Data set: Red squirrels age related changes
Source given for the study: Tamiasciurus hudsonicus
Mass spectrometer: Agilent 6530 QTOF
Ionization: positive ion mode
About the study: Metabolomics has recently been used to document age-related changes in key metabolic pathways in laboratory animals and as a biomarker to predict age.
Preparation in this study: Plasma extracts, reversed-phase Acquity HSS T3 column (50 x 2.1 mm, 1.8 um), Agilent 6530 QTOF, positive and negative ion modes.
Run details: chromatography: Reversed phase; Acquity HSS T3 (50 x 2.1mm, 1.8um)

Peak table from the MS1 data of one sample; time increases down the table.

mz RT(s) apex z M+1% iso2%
801.026 1388 3.2e3 - - -
780.555 1389 1.3e4 1 50 -
367.340 1389 7.7e3 1 27 -
450.357 1389 6.2e3 1 37 -
799.568 1389 1.5e4 1 48 -
626.895 1389 1.4e4 1 49 25
607.398 1389 1.0e4 2 53 -
438.747 1389 6.0e3 1 40 -
842.584 1389 4.2e3 - - -
628.399 1389 3.6e3 - - -
612.885 1390 6.5e3 - - -
658.459 1390 4.7e3 2 85 -
689.498 1390 3.5e3 1 61 -
865.518 1390 1.2e4 - - -
883.491 1390 8.4e3 - - -
708.504 1390 7.0e3 2 83 -
199.170 1390 6.9e3 - - -
568.388 1390 4.9e3 2 66 -
520.234 1390 3.9e3 - - -
821.552 1390 3.8e3 - - -
562.437 1390 3.1e3 - - -
419.245 1391 2.3e4 2 58 -
519.402 1391 1.7e4 1 36 -
756.553 1391 1.1e4 - - -
287.238 1391 1.1e4 - - -
418.247 1391 4.6e3 2 43 -
569.888 1391 4.2e3 - - -
432.254 1391 3.7e3 - - -
493.211 1391 2.3e4 1 28 45
420.244 1391 1.3e4 2 48 -
341.245 1391 1.2e4 1 21 -
475.240 1391 1.2e4 1 35 -
256.146 1391 1.0e4 2 34 -
374.248 1391 9.4e3 2 54 -
235.633 1391 8.4e3 2 27 -
358.133 1391 6.5e3 - - -
431.758 1391 3.4e3 - - -
491.212 1391 3.3e3 - - -
538.424 1392 1.6e4 1 38 -
496.341 1392 5.0e3 - - -
